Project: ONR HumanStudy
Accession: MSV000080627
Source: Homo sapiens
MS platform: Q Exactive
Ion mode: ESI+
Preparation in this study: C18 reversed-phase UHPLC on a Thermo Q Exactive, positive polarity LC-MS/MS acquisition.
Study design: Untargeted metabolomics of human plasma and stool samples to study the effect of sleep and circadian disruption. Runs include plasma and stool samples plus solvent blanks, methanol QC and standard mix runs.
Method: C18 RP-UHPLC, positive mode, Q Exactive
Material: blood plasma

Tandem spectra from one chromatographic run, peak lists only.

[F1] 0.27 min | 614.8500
80.9478 385; 82.9448 110; 90.9774 56; 96.9217 615; 98.9189 277; 104.1079 49; 112.8956 999; 114.8931 404; 116.8922 55; 135.0030 104; 140.0700 40; 150.9783 59; 160.0364 57; 162.0519 61; 164.9296 72; 178.0265 51; 191.0404 223; 191.0790 56; 196.8681 45; 200.0434 63; 203.0554 54; 207.0137 119; 216.9258 63; 232.9001 57; 234.8976 45; 254.8262 43; 256.8242 46; 280.0961 51; 381.0234 42; 396.9925 79; 403.0070 617; 404.0177 66; 460.9651 231; 462.9609 101; 518.9342 49; 520.9214 93

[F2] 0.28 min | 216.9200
80.9478 999; 82.9448 210; 85.0283 76; 90.9765 338; 96.9217 19; 98.9188 43; 159.0648 11; 160.0342 68

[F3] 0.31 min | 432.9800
80.9479 97; 82.9449 37; 96.9215 20; 112.8957 24; 114.8943 13; 135.0029 81; 138.9079 12; 164.9321 11; 196.8679 11; 204.0250 14; 215.9646 27; 269.0472 14; 337.0610 115; 359.0434 71; 375.0171 24; 396.9986 999; 398.0014 119; 398.9987 55

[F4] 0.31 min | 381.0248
62.9820 74; 80.9479 145; 82.9449 133; 96.9217 40; 112.8956 21; 132.0030 26; 132.9869 14; 135.0028 133; 150.9769 54; 162.0498 60; 164.9299 119; 171.9957 24; 191.0402 57; 196.8654 20; 199.9906 403; 200.8590 19; 200.9937 17; 203.0526 999; 204.0238 17; 207.0143 53; 212.9995 14; 226.0064 21; 234.9814 11; 255.0320 126; 256.0352 11; 269.0473 44; 295.0232 15; 309.0029 18; 309.0400 22; 323.0195 96; 324.0225 11; 324.1023 16; 335.0190 24; 337.0350 83; 353.0301 32; 381.0252 763

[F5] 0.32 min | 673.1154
112.8955 18; 132.0031 31; 138.0528 21; 160.0340 10; 175.0452 17; 178.0084 11; 182.0421 24; 199.9905 76; 203.0765 40; 204.0242 89; 217.0565 15; 221.0870 20; 233.0507 18; 247.0656 32; 255.0321 22; 257.0728 16; 279.0553 44; 315.0785 702; 316.0820 87; 317.0849 14; 323.0194 14; 337.0610 999; 338.0643 129; 339.0673 13; 353.0325 16; 359.0434 37; 381.0251 363; 382.0281 49; 673.1147 59

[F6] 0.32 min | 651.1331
182.0422 26; 199.9904 19; 204.0240 15; 257.0738 16; 269.0476 65; 287.0578 27; 301.0374 16; 315.0787 999; 316.0821 135; 317.0836 14; 337.0604 11; 359.0431 455; 360.0460 57

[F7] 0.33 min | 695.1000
62.9823 13; 96.9222 14; 112.8966 12; 132.0034 54; 134.0197 11; 138.0543 40; 146.0202 14; 199.9904 72; 203.0568 14; 203.0798 44; 204.0242 113; 217.0589 13; 221.0900 17; 247.0693 28; 255.0348 22; 257.0509 31; 257.0754 11; 269.0479 189; 279.0599 42; 287.0575 82; 293.0736 12; 301.0365 55; 313.0400 11; 315.0792 559; 316.0830 69; 337.0611 541; 338.0657 51; 353.0354 25; 358.9795 32; 359.0431 999; 360.0476 126; 381.0302 32; 396.9962 16; 403.0074 244; 404.0177 34; 695.0976 103

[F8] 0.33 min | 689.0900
182.0449 27; 219.0521 16; 220.0011 26; 257.0771 20; 263.0436 21; 295.0321 11; 315.0266 24; 315.0786 924; 316.0821 114; 331.0523 65; 337.0610 92; 352.9932 45; 353.0352 999; 354.0385 135; 355.0354 61; 381.0294 12; 396.9978 287; 398.0077 35; 689.0834 40

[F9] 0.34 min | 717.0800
82.0201 30; 91.9274 32; 98.9199 39; 112.8964 45; 126.8503 29; 131.9505 32; 176.0670 36; 199.9907 212; 203.0562 47; 203.0790 111; 226.0462 37; 255.0353 66; 269.0524 149; 315.0793 999; 316.0838 51; 331.0567 45; 337.0665 151; 351.8615 31; 353.0418 31; 359.0424 475; 360.0505 48; 375.0182 43; 381.0250 613; 382.0331 62; 403.0067 223

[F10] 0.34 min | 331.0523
56.9651 51; 125.1087 19; 128.0031 7; 130.0184 6; 144.0340 5; 164.0245 8; 164.9324 6; 170.9447 5; 172.0295 8; 181.0669 21; 183.0453 5; 197.0617 7; 199.0781 39; 200.0255 8; 201.0570 10; 211.0711 10; 217.0893 19; 219.0684 7; 225.0545 112; 226.0609 7; 228.9491 7; 231.0670 9; 243.0648 117; 244.0723 9; 261.0541 5; 261.0795 26; 269.0438 61; 287.0541 176; 288.0605 15; 305.0641 48; 331.0526 999

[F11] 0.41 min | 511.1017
56.9657 27; 96.0047 28; 96.9226 43; 112.0935 34; 112.1005 198; 120.0821 192; 122.0360 28; 166.0879 128; 172.0321 41; 176.0669 89; 210.0515 116; 225.0559 95; 243.0682 161; 269.0469 50; 287.0544 442; 288.0609 37; 302.0184 288; 305.0683 120; 331.0439 999; 332.0515 137; 337.0671 183; 346.0093 229; 381.0309 68; 480.6692 38

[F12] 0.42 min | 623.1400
75.0610 22; 137.9345 26; 199.0771 50; 210.0527 28; 225.0575 127; 243.0646 180; 257.0769 46; 258.3026 24; 261.0782 46; 269.0482 107; 287.0538 434; 288.0612 41; 305.0693 136; 331.0442 999; 332.0542 125; 349.0594 43

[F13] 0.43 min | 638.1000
93.8578 16; 114.0557 25; 132.0658 259; 160.0602 999; 161.0652 33; 210.0522 46; 211.2290 20; 247.0947 26; 280.8223 22; 293.0967 580; 294.1040 47; 304.0202 18; 310.3722 19; 366.1815 19; 548.0956 23; 555.3163 23

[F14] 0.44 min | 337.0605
62.9821 24; 70.0658 9; 72.0816 15; 103.9852 11; 132.0032 135; 134.0197 8; 138.0526 61; 146.0187 41; 160.0363 29; 164.0294 30; 175.0453 59; 176.0683 22; 178.0087 48; 182.0451 10; 189.0635 15; 197.0765 18; 203.0766 112; 204.0243 232; 204.0815 7; 205.0282 17; 210.0500 39; 215.0871 39; 217.0556 51; 218.0762 54; 221.0519 18; 221.0870 51; 233.0504 53; 235.0695 12; 247.0659 54; 261.0450 26; 267.0492 32; 279.0555 136; 280.0626 14; 311.0343 19; 317.0596 11; 337.0610 999

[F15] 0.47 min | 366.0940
120.0808 220; 144.0819 48; 158.9606 84; 166.0860 304; 178.9656 42; 180.8961 46; 181.9536 95; 182.1379 95; 182.9966 73; 188.0704 142; 195.9688 48; 196.9773 131; 197.0010 98; 198.9563 76; 200.1451 784; 200.9721 45; 201.1489 172; 203.0557 92; 207.9937 120; 212.9705 56; 221.0016 93; 222.0470 90; 222.9569 183; 229.0999 104; 230.0806 166; 236.9727 122; 238.0043 153; 239.0082 465; 247.1102 79; 251.9799 183; 264.9874 999; 280.0111 213; 281.9900 137; 283.0020 125; 324.0004 957; 366.0944 767

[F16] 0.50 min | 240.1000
56.9656 5; 57.0706 7; 81.0706 11; 84.9602 7; 87.0447 7; 95.0862 6; 112.0382 18; 120.0125 11; 122.0280 7; 151.9853 15; 153.0539 16; 172.0989 15; 178.0565 5; 222.0468 14; 224.0915 7; 240.1015 999

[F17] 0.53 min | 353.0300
65.9902 24; 96.9578 48; 134.9990 47; 145.9753 26; 165.9826 28; 183.9921 31; 197.0779 58; 215.0902 130; 249.0363 35; 251.0114 124; 265.0223 29; 265.0508 138; 266.0521 28; 267.0457 186; 285.0586 31; 293.0280 97; 308.9034 42; 309.0422 123; 311.0349 205; 337.0192 60; 342.3187 29; 353.0294 999

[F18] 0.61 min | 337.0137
58.0660 49; 66.9286 43; 116.9669 88; 132.0049 221; 138.0537 58; 141.9999 231; 143.0180 237; 144.0149 54; 146.0200 99; 156.0144 80; 175.0473 76; 178.0103 55; 183.0266 82; 195.0267 128; 197.0794 466; 198.0798 80; 203.0795 249; 204.0273 507; 215.0868 999; 216.0904 61; 217.0877 56; 233.0529 64; 244.2985 52; 247.0691 66; 267.0445 969; 268.0511 80; 279.0596 291; 285.0600 267; 293.0270 190; 311.0344 491; 312.0398 77; 315.8878 68; 317.0584 90

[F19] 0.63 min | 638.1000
53.0673 59; 84.9868 61; 98.8687 67; 132.0668 346; 160.0600 999; 241.0255 68; 275.9961 72; 293.0974 769

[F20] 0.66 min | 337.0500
68.0115 51; 132.0046 126; 139.9836 67; 141.9996 283; 143.0179 358; 195.0261 111; 197.0766 596; 198.0800 69; 203.0800 230; 204.0277 331; 215.0869 999; 216.0893 102; 217.0591 81; 233.0542 63; 247.0710 74; 249.0373 73; 261.0559 74; 267.0446 944; 268.0502 119; 276.0361 66; 279.0595 329; 285.0590 127; 293.0286 72; 311.0394 370; 317.0610 84

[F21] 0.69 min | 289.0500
56.9656 55; 78.0794 12; 84.9604 67; 85.0289 23; 174.0245 21; 192.0336 85; 206.0511 28; 210.0462 13; 215.0493 102; 217.0646 194; 218.0696 20; 222.0460 13; 233.0621 24; 235.0785 103; 237.9113 14; 243.0475 62; 244.1679 11; 245.0332 15; 249.0629 14; 261.0272 53; 261.0538 999; 262.0576 158; 267.8867 15; 279.0643 374; 280.0729 62; 284.0725 14; 284.9360 12; 289.0531 20

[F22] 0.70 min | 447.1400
78.0768 31; 173.0736 40; 188.0727 137; 192.0362 38; 206.0520 37; 217.0677 129; 235.0782 58; 261.0537 999; 262.0609 128; 279.0646 275; 376.9205 37; 402.1138 46; 430.1118 77; 437.7925 41; 447.1387 85

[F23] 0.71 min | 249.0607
52.9301 10; 64.9348 9; 64.9566 10; 116.0714 18; 117.9880 21; 133.1025 13; 146.0627 18; 185.9293 39; 188.0732 51; 203.9380 135; 208.9436 150; 226.9542 261; 249.0605 999

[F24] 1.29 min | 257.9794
57.0704 34; 62.9825 193; 104.1075 121; 125.9368 49; 138.9268 34; 156.1157 33; 194.0194 292; 194.9456 164; 210.0469 132; 217.9621 166; 228.0573 42; 234.9513 999; 235.9547 146; 236.9487 47; 252.9646 58; 254.0363 55

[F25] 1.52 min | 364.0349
57.0704 35; 79.0783 28; 104.0552 27; 149.0246 56; 155.9761 38; 165.9736 30; 173.9862 35; 186.9811 48; 188.9736 40; 234.0244 72; 246.0464 34; 259.0779 121; 266.7873 31; 274.0392 999; 275.0475 175; 346.2778 47

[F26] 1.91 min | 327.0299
56.9656 13; 163.0088 49; 165.0229 11; 165.9948 11; 181.0170 414; 182.0230 32; 182.9976 33; 183.0347 43; 184.0065 40; 199.0278 884; 200.0313 86; 201.0466 42; 206.0111 61; 208.0093 16; 217.0386 120; 224.0251 57; 226.9709 16; 240.0557 11; 244.9826 122; 262.9628 56; 262.9889 999; 263.9087 41; 263.9919 120; 264.9913 40; 267.9979 17; 280.9700 55; 280.9992 881; 282.0023 98; 283.0016 37; 286.0043 191; 287.0127 39; 288.0046 11; 299.0136 37; 304.0207 147; 305.0202 39; 322.0331 12

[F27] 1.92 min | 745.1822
108.0452 11; 124.0870 101; 156.0133 113; 204.0437 296; 205.0491 26; 213.1151 13; 279.0901 999; 280.0927 141; 281.0913 37

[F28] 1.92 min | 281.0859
65.0388 16; 68.0498 26; 81.0446 15; 92.0493 250; 93.0525 96; 94.0650 18; 95.0602 22; 108.0442 461; 109.0477 171; 110.0599 34; 122.0712 60; 123.0747 22; 124.0869 892; 125.0905 335; 126.0935 16; 156.0112 295; 157.0147 316; 158.0065 441; 159.0101 29; 174.0219 16; 175.0247 18; 176.0173 23; 187.0359 14; 188.0272 24; 204.0436 635; 205.0467 694; 206.0387 999; 207.0425 87; 213.1132 86; 214.1167 107; 215.1193 20; 281.0861 921

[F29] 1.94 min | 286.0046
71.0859 21; 82.9945 20; 116.0712 23; 165.9953 26; 168.1402 21; 181.0173 431; 182.0240 37; 183.0348 47; 184.0059 71; 185.1257 23; 199.0278 999; 200.0341 98; 201.0458 40; 202.1096 47; 217.0413 114; 244.9816 102; 262.9886 741; 263.9958 48; 280.9992 549; 282.0063 41

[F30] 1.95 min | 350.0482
163.0086 37; 163.9274 10; 165.9954 11; 181.0171 375; 182.0227 18; 183.0355 47; 184.0057 31; 199.0277 800; 200.0341 58; 201.0461 40; 217.0415 99; 226.9719 10; 244.9785 109; 262.9624 47; 262.9889 999; 263.9666 15; 263.9917 116; 264.9881 18; 268.0001 36; 279.0940 17; 280.9992 874; 282.0023 87; 283.0017 39; 286.0048 197; 299.0139 40; 304.0154 145; 305.0241 12; 308.9714 43
